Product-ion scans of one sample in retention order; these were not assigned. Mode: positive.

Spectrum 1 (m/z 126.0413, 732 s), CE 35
102.0222 : 100%,
120.0328 : 71%,
103.0256 : 70%,
121.0359 : 58%,
101.0254 : 48%,
121.0147 : 43%,
119.0360 : 33%,
104.0543 : 11%,
120.0143 : 11%,
84.9274 : 11%,
84.9601 : 10%,
112.9561 : 9%,
100.0247 : 8%,
69.0523 : 8%,
67.0486 : 8%,
51.0546 : 7%,
94.0351 : 7%

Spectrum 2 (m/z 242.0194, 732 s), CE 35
195.9878 : 100%,
213.9983 : 88%,
237.0142 : 45%,
219.0039 : 44%,
218.9665 : 37%,
212.9977 : 19%,
194.9870 : 18%,
216.9694 : 9%,
242.0199 : 9%,
210.9646 : 8%,
236.9939 : 6%,
218.0031 : 6%,
236.0151 : 5%,
192.9894 : 5%,
232.0099 : 4%,
180.1747 : 4%,
212.9765 : 4%,
211.1939 : 4%,
100.9714 : 4%,
84.9427 : 4%,
213.0078 : 3%,
81.0885 : 3%

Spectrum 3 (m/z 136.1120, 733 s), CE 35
136.1121 : 100%,
121.0889 : 2%

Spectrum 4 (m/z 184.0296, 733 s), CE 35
137.9977 : 100%,
156.0078 : 69%,
179.0238 : 34%,
161.0136 : 32%,
119.9879 : 31%,
155.0068 : 31%,
136.9964 : 23%,
161.0408 : 14%,
117.0512 : 11%,
178.0232 : 8%,
118.0351 : 7%,
179.0513 : 7%,
143.0034 : 6%,
160.0128 : 6%,
143.0302 : 6%,
135.0615 : 6%,
154.0103 : 5%,
136.0455 : 5%,
98.0968 : 4%,
100.0248 : 4%,
184.0299 : 4%,
135.9996 : 4%

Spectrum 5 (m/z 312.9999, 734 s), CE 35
91.0549 : 100%,
176.0253 : 97%,
158.0149 : 65%,
134.9990 : 41%,
153.0096 : 39%,
181.0310 : 39%,
149.0235 : 35%,
289.9272 : 34%,
304.9196 : 24%,
307.9381 : 20%,
199.0416 : 20%,
289.9423 : 17%,
271.9158 : 15%,
193.1336 : 15%,
196.9856 : 14%,
204.1390 : 13%,
75.8859 : 11%,
244.2303 : 11%,
197.0971 : 11%,
154.1372 : 11%,
301.9742 : 11%,
268.7437 : 10%

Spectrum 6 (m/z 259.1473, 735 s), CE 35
212.9761 : 100%,
235.9921 : 81%,
212.9615 : 17%,
209.9675 : 9%,
203.9777 : 7%,
231.1747 : 6%,
218.9760 : 6%,
87.0146 : 5%,
194.9664 : 5%,
74.1047 : 5%,
194.9515 : 5%,
57.0743 : 5%

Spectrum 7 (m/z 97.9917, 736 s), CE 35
56.9656 : 100%

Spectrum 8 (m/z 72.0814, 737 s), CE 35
72.0815 : 100%,
55.0550 : 16%,
57.0581 : 5%

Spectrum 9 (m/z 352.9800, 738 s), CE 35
210.9999 : 100%,
192.9894 : 82%,
216.0055 : 80%,
216.1369 : 61%,
234.0160 : 60%,
239.0211 : 34%,
326.8863 : 19%,
216.1243 : 18%,
95.0633 : 9%,
50.8974 : 9%

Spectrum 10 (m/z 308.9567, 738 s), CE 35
192.9896 : 100%,
216.0054 : 69%,
211.0000 : 55%,
234.0158 : 50%,
215.9724 : 28%,
239.0211 : 21%,
285.9907 : 8%,
214.9718 : 7%,
281.0211 : 5%,
139.9526 : 5%,
81.1148 : 5%,
121.9856 : 5%

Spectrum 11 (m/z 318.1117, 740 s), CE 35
313.1064 : 100%,
290.0905 : 77%,
295.0959 : 69%,
248.0437 : 49%,
254.0331 : 23%,
270.0644 : 21%,
318.1120 : 19%,
288.0749 : 18%,
272.0800 : 16%,
230.0330 : 14%,
272.0441 : 13%,
219.0168 : 9%,
286.0592 : 7%,
268.0491 : 6%,
201.0066 : 6%,
220.1795 : 3%,
128.0557 : 3%,
271.0605 : 3%,
220.1672 : 3%,
234.0283 : 3%,
277.0852 : 2%,
293.0802 : 2%

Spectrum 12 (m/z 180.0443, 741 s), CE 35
153.0094 : 100%,
134.9989 : 97%,
176.0254 : 52%,
158.0148 : 36%,
116.9885 : 7%,
155.0134 : 2%,
98.9784 : 1%

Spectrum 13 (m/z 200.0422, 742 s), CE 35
177.0262 : 100%,
194.9868 : 97%,
154.0104 : 78%,
159.0157 : 63%,
135.9999 : 55%,
152.9738 : 29%,
150.9764 : 29%,
176.0254 : 15%,
168.9868 : 15%,
134.9989 : 12%,
70.0739 : 11%,
200.0419 : 11%,
135.9622 : 10%,
85.9378 : 10%,
70.8985 : 10%,
146.1117 : 9%,
144.1155 : 9%,
68.9032 : 8%,
55.0282 : 8%

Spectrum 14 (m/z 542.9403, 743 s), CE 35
291.9602 : 100%,
250.9798 : 90%,
115.0802 : 36%,
342.8979 : 34%,
132.0965 : 32%,
149.1709 : 32%,
80.8960 : 29%,
86.0071 : 27%

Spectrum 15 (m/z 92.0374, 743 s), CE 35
52.0190 : 100%,
65.0268 : 25%,
92.0375 : 12%,
85.0742 : 7%,
66.0333 : 6%

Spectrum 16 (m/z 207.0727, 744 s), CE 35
143.0302 : 100%,
100.0246 : 44%,
198.9714 : 25%,
166.0462 : 23%,
118.0350 : 18%,
161.0408 : 17%,
197.0791 : 14%,
79.0153 : 14%,
160.9950 : 13%,
136.9167 : 12%

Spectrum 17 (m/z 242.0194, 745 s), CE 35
195.9878 : 100%,
213.9983 : 99%,
219.0038 : 47%,
237.0138 : 35%,
218.9664 : 34%,
194.9866 : 18%,
212.9978 : 16%,
242.0201 : 12%,
213.9762 : 8%,
216.9694 : 7%,
236.0141 : 7%,
218.0028 : 6%,
210.9646 : 6%,
174.9940 : 6%,
212.0013 : 5%,
151.9771 : 5%,
226.9337 : 5%,
124.8958 : 4%,
192.9897 : 4%,
68.9514 : 4%,
102.9904 : 4%,
97.8698 : 4%

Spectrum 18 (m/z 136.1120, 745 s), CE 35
136.1121 : 100%,
121.0889 : 2%

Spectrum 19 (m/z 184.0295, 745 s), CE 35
137.9977 : 100%,
156.0078 : 76%,
179.0239 : 42%,
155.0069 : 33%,
161.0136 : 33%,
119.9878 : 27%,
136.9963 : 24%,
161.0406 : 16%,
117.0512 : 14%,
178.0226 : 11%,
135.0616 : 9%,
136.0456 : 7%,
118.0350 : 6%,
143.0034 : 6%,
143.0304 : 6%,
160.0124 : 5%,
179.0512 : 4%,
184.0295 : 4%,
154.0103 : 4%,
86.0970 : 4%,
110.0717 : 4%,
137.9709 : 3%

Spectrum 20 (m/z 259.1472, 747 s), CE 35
212.9764 : 100%,
235.9922 : 76%,
212.9612 : 19%,
221.2713 : 13%,
209.9683 : 11%,
217.1599 : 10%,
194.9507 : 7%,
53.0620 : 6%,
135.1550 : 5%,
145.1616 : 5%,
97.0388 : 5%

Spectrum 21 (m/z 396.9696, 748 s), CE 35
216.0051 : 100%,
211.0000 : 88%,
192.9893 : 71%,
234.0156 : 69%,
370.8958 : 50%,
346.2437 : 29%,
168.9668 : 26%,
254.9939 : 26%,
226.9348 : 25%,
301.1225 : 25%,
390.1263 : 24%,
222.1697 : 23%,
190.9146 : 22%

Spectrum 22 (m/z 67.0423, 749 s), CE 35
67.0299 : 100%,
66.0346 : 30%,
67.0424 : 22%,
67.0379 : 19%

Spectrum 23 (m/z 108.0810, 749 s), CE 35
108.0811 : 100%,
61.1614 : 2%,
66.8666 : 2%,
69.1689 : 2%,
64.0792 : 2%,
79.7087 : 2%,
53.0900 : 2%

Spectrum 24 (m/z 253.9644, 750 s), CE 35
212.9382 : 100%,
230.9487 : 100%,
248.9466 : 85%,
253.9650 : 19%,
207.9983 : 8%,
198.8326 : 6%,
73.0751 : 5%,
137.1732 : 5%,
50.0661 : 4%,
229.9314 : 4%

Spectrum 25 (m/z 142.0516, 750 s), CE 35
136.9964 : 100%,
137.0018 : 18%,
127.1152 : 8%,
96.0532 : 8%,
70.9822 : 6%

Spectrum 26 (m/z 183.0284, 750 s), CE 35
155.0069 : 100%,
136.9964 : 83%,
178.0228 : 51%,
160.0123 : 33%,
110.0717 : 10%,
166.1340 : 5%,
154.0103 : 5%,
135.9998 : 4%,
183.0282 : 4%,
118.9862 : 3%,
153.0094 : 3%,
134.9988 : 2%,
176.0251 : 2%,
158.0147 : 1%,
159.0157 : 1%,
135.9916 : 1%,
177.0264 : 1%,
157.0112 : 1%

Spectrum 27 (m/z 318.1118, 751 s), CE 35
313.1065 : 100%,
295.0959 : 75%,
290.0905 : 75%,
248.0437 : 44%,
254.0333 : 26%,
318.1118 : 19%,
270.0643 : 17%,
272.0439 : 16%,
272.0799 : 16%,
288.0751 : 15%,
219.0172 : 11%,
230.0331 : 11%,
268.0492 : 8%,
286.0591 : 6%,
201.0067 : 5%,
146.0661 : 4%,
271.0596 : 4%,
293.0805 : 3%,
301.9767 : 2%,
128.0560 : 2%,
268.9545 : 2%,
277.0495 : 2%

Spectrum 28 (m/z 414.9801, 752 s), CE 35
119.0857 : 100%,
251.9809 : 90%,
254.9761 : 55%,
319.2906 : 41%,
245.9030 : 37%,
84.1007 : 36%,
198.0587 : 36%,
81.9033 : 34%,
55.0846 : 31%,
51.9597 : 31%

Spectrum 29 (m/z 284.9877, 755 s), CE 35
215.8232 : 100%,
215.8364 : 45%,
128.9540 : 24%,
262.3102 : 20%,
74.0657 : 19%,
204.1645 : 18%,
127.9493 : 18%,
270.1259 : 17%

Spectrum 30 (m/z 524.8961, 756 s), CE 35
214.8402 : 100%,
379.9085 : 11%,
384.1717 : 10%,
199.9481 : 10%,
474.2229 : 9%,
145.0245 : 9%,
71.0333 : 9%,
434.0984 : 9%,
78.9546 : 8%,
129.0629 : 8%,
84.9158 : 8%

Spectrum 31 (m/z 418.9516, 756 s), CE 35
87.0982 : 100%,
129.8246 : 96%,
295.0228 : 92%,
98.8856 : 87%

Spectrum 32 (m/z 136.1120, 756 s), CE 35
136.1120 : 100%,
121.0888 : 2%

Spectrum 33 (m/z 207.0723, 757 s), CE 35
143.0303 : 100%,
198.9711 : 29%,
166.0462 : 28%,
161.0410 : 26%,
100.0247 : 24%,
118.0351 : 22%,
63.9186 : 14%,
116.8750 : 14%,
53.9092 : 14%

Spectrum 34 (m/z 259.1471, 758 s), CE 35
212.9763 : 100%,
235.9919 : 87%,
212.9611 : 22%,
220.1764 : 18%,
209.9680 : 15%,
217.1585 : 15%,
220.1874 : 11%,
175.1118 : 10%,
194.9511 : 10%,
72.1064 : 8%,
127.1096 : 7%,
189.2328 : 7%

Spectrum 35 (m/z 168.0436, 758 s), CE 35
145.0277 : 100%,
102.0223 : 83%,
120.0326 : 68%,
163.0382 : 35%,
122.0119 : 30%,
140.0222 : 17%,
168.0436 : 16%,
163.0200 : 14%,
145.0096 : 13%,
84.0118 : 8%,
125.0380 : 7%,
143.0484 : 6%,
104.0016 : 5%,
100.0249 : 4%,
101.0255 : 3%,
140.0040 : 3%,
127.0176 : 3%,
119.0356 : 3%,
78.0226 : 2%,
144.0314 : 2%,
151.1228 : 2%,
121.0151 : 2%

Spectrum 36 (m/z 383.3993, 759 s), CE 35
266.9571 : 100%,
290.9248 : 91%,
248.9465 : 54%,
308.9343 : 49%,
267.9583 : 49%,
289.9729 : 37%,
289.9264 : 36%,
284.9314 : 30%,
193.1339 : 30%,
282.9340 : 29%,
205.1931 : 25%,
99.9470 : 22%,
155.9124 : 21%,
182.7853 : 21%,
94.0082 : 20%,
54.9317 : 20%,
68.8909 : 20%,
55.9741 : 19%

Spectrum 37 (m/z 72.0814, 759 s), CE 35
72.0815 : 100%,
55.0550 : 18%,
57.0581 : 5%,
56.0503 : 1%

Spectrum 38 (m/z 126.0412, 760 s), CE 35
102.0224 : 100%,
103.0256 : 88%,
120.0327 : 82%,
121.0359 : 68%,
101.0255 : 64%,
121.0151 : 55%,
119.0357 : 49%,
85.0515 : 15%,
120.9483 : 11%,
77.0220 : 10%,
72.0778 : 9%

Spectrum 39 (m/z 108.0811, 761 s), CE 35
108.0811 : 100%,
62.0699 : 2%,
93.8890 : 2%,
56.0407 : 2%,
69.0193 : 1%

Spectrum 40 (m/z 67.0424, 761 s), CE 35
67.0424 : 100%,
54.6045 : 54%,
56.3494 : 44%

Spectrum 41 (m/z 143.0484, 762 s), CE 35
137.9982 : 100%,
119.9878 : 35%,
102.0223 : 22%,
60.9584 : 18%,
120.0328 : 17%,
100.1124 : 17%,
51.0541 : 10%,
106.9272 : 9%,
136.0455 : 9%,
60.9513 : 8%

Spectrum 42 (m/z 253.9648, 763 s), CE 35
230.9487 : 100%,
212.9384 : 93%,
248.9471 : 71%,
253.9654 : 19%,
226.9077 : 5%,
135.9339 : 4%,
200.0055 : 4%,
86.0990 : 4%,
116.0435 : 4%,
202.1980 : 4%,
105.8839 : 4%,
101.9900 : 4%,
95.1131 : 4%,
82.0500 : 4%

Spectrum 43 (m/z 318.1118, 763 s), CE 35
313.1064 : 100%,
295.0958 : 76%,
290.0904 : 75%,
248.0437 : 43%,
254.0329 : 24%,
270.0640 : 18%,
272.0799 : 17%,
230.0332 : 17%,
272.0438 : 16%,
318.1117 : 16%,
288.0743 : 15%,
219.0172 : 9%,
268.0489 : 8%,
286.0590 : 6%,
201.0065 : 6%,
271.0587 : 3%,
219.8480 : 3%,
219.8604 : 3%,
77.0089 : 3%,
253.0492 : 3%,
128.0560 : 2%,
224.9439 : 2%

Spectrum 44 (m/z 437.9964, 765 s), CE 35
274.9595 : 100%,
218.0510 : 70%,
251.9800 : 27%,
379.4333 : 24%,
239.1480 : 16%,
308.7054 : 15%,
92.1134 : 14%,
171.0892 : 13%,
69.0256 : 13%

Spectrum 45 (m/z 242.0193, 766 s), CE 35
195.9876 : 100%,
213.9982 : 87%,
219.0038 : 42%,
218.9662 : 39%,
237.0145 : 35%,
194.9870 : 22%,
212.9976 : 17%,
216.0700 : 16%,
216.0564 : 15%,
242.0201 : 10%,
236.0137 : 10%,
210.9643 : 8%,
151.9771 : 8%,
172.1160 : 6%,
174.9566 : 6%,
218.0027 : 6%,
126.1108 : 5%,
193.9910 : 4%,
216.0026 : 4%,
180.1746 : 4%,
210.9997 : 4%,
72.1017 : 4%

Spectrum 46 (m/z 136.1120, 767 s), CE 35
136.1121 : 100%,
121.0889 : 2%

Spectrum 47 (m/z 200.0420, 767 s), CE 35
194.9865 : 100%,
177.0264 : 91%,
154.0103 : 56%,
135.9997 : 55%,
159.0157 : 53%,
150.9766 : 30%,
152.9738 : 29%,
132.9657 : 23%,
134.9633 : 17%,
200.0428 : 17%,
176.0251 : 16%,
170.9849 : 15%,
171.9761 : 14%,
134.9989 : 11%,
133.9664 : 10%,
72.0456 : 10%,
151.1787 : 10%,
120.8697 : 9%,
51.9772 : 8%

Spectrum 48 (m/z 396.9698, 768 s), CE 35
192.9893 : 100%,
216.0055 : 91%,
370.8979 : 57%,
211.0002 : 56%,
239.0208 : 49%,
234.0162 : 48%,
146.1879 : 27%,
224.0430 : 27%,
204.0079 : 26%,
89.9894 : 25%,
116.1160 : 24%,
329.0024 : 23%,
198.0469 : 22%

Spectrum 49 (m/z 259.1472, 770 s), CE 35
212.9761 : 100%,
235.9921 : 95%,
212.9606 : 23%,
209.9684 : 11%,
175.1114 : 9%,
231.1741 : 8%,
194.9506 : 8%,
238.9985 : 8%,
84.8867 : 7%,
56.9939 : 7%,
69.0704 : 7%,
100.1377 : 7%,
104.0633 : 6%,
53.0421 : 6%

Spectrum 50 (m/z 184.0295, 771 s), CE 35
137.9976 : 100%,
156.0077 : 80%,
179.0238 : 43%,
155.0068 : 36%,
161.0133 : 32%,
136.9963 : 26%,
119.9877 : 22%,
161.0406 : 20%,
178.0228 : 13%,
117.0510 : 12%,
135.0616 : 11%,
118.0351 : 8%,
143.0302 : 8%,
136.0454 : 8%,
143.0037 : 6%,
179.0511 : 6%,
154.0102 : 6%,
160.0123 : 5%,
184.0301 : 5%,
167.1370 : 5%,
135.9996 : 5%,
98.0968 : 4%

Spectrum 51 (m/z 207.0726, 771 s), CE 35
143.0305 : 100%,
198.9711 : 55%,
161.0406 : 34%,
100.0248 : 30%,
118.0351 : 27%,
166.0460 : 22%,
95.9286 : 17%,
128.1196 : 15%

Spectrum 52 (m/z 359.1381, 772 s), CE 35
306.9023 : 100%,
313.1066 : 87%,
290.0907 : 49%,
288.8921 : 43%,
221.2784 : 40%,
295.0965 : 38%,
248.0437 : 36%,
283.9360 : 30%,
105.0186 : 23%,
314.9264 : 23%,
279.7663 : 21%,
72.0725 : 20%,
357.0471 : 18%

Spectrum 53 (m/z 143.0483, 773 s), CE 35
137.9982 : 100%,
119.9882 : 28%,
60.9585 : 26%,
100.1126 : 21%,
136.0458 : 18%,
120.0326 : 15%,
60.9513 : 14%,
69.9379 : 12%,
57.0371 : 12%,
76.0701 : 12%

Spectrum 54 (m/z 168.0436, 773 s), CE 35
145.0277 : 100%,
102.0223 : 83%,
120.0327 : 65%,
163.0383 : 37%,
122.0119 : 34%,
140.0224 : 17%,
168.0437 : 14%,
163.0201 : 13%,
84.0119 : 8%,
125.0380 : 7%,
143.0484 : 6%,
104.0018 : 3%,
78.0225 : 3%,
140.0041 : 3%,
144.0312 : 2%,
140.0343 : 2%,
151.1237 : 2%,
119.0361 : 2%,
127.0177 : 2%,
100.0246 : 2%,
87.0473 : 2%,
60.0121 : 1%

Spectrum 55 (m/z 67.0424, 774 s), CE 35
67.0423 : 100%,
58.5886 : 51%,
60.6830 : 49%,
61.7339 : 48%,
64.1691 : 47%,
61.6699 : 46%,
61.6107 : 44%

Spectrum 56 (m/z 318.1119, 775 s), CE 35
313.1063 : 100%,
290.0905 : 76%,
295.0958 : 72%,
248.0437 : 44%,
254.0328 : 26%,
270.0641 : 22%,
288.0748 : 19%,
318.1114 : 18%,
272.0795 : 18%,
272.0436 : 14%,
230.0327 : 12%,
219.0169 : 11%,
268.0485 : 9%,
286.0594 : 8%,
220.2215 : 6%,
201.0068 : 6%,
128.0560 : 4%,
146.0661 : 4%,
293.0799 : 3%,
301.9791 : 2%,
314.1085 : 2%,
252.0548 : 2%

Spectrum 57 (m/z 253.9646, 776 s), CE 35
212.9382 : 100%,
230.9486 : 97%,
248.9467 : 77%,
218.7555 : 18%,
253.9647 : 18%,
221.9178 : 4%,
86.0011 : 4%,
71.9596 : 4%,
202.9349 : 4%,
69.0072 : 4%

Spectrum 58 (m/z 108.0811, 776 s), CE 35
108.0811 : 100%,
86.5043 : 2%,
72.3390 : 2%,
66.5576 : 2%,
69.3590 : 2%,
73.8201 : 2%,
72.4084 : 2%,
90.8439 : 1%

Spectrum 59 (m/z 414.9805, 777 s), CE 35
251.9808 : 100%,
119.0858 : 72%,
274.9966 : 46%,
226.9458 : 35%,
254.9760 : 30%,
344.8834 : 29%,
391.9265 : 25%,
321.7561 : 22%,
371.8132 : 21%,
59.0251 : 20%

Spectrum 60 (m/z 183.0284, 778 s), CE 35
155.0068 : 100%,
136.9964 : 85%,
178.0228 : 49%,
160.0122 : 32%,
110.0717 : 9%,
154.0102 : 5%,
166.1339 : 5%,
135.9998 : 5%,
183.0282 : 4%,
118.9861 : 4%,
134.9988 : 3%,
153.0095 : 3%,
177.0261 : 2%,
135.9919 : 1%,
157.0114 : 1%,
176.0253 : 1%

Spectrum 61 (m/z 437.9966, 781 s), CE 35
274.9599 : 100%,
274.9967 : 23%,
73.0949 : 18%,
285.8351 : 16%,
398.3280 : 16%,
204.7676 : 15%,
94.8764 : 15%,
216.1438 : 15%

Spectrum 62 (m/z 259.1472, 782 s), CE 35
235.9921 : 100%,
212.9763 : 92%,
212.9608 : 24%,
217.1589 : 14%,
209.9684 : 10%,
194.9656 : 10%,
57.0707 : 9%,
57.9853 : 7%

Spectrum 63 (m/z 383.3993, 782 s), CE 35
266.9579 : 100%,
308.9343 : 58%,
248.9466 : 56%,
290.9253 : 48%,
267.9582 : 35%,
193.1333 : 32%,
289.9728 : 26%,
102.0447 : 20%

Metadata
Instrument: Q Exactive
Study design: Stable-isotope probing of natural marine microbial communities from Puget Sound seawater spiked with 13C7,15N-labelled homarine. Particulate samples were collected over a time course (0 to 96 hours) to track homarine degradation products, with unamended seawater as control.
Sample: run type: blank; method: HILIC positive mode DDA
Data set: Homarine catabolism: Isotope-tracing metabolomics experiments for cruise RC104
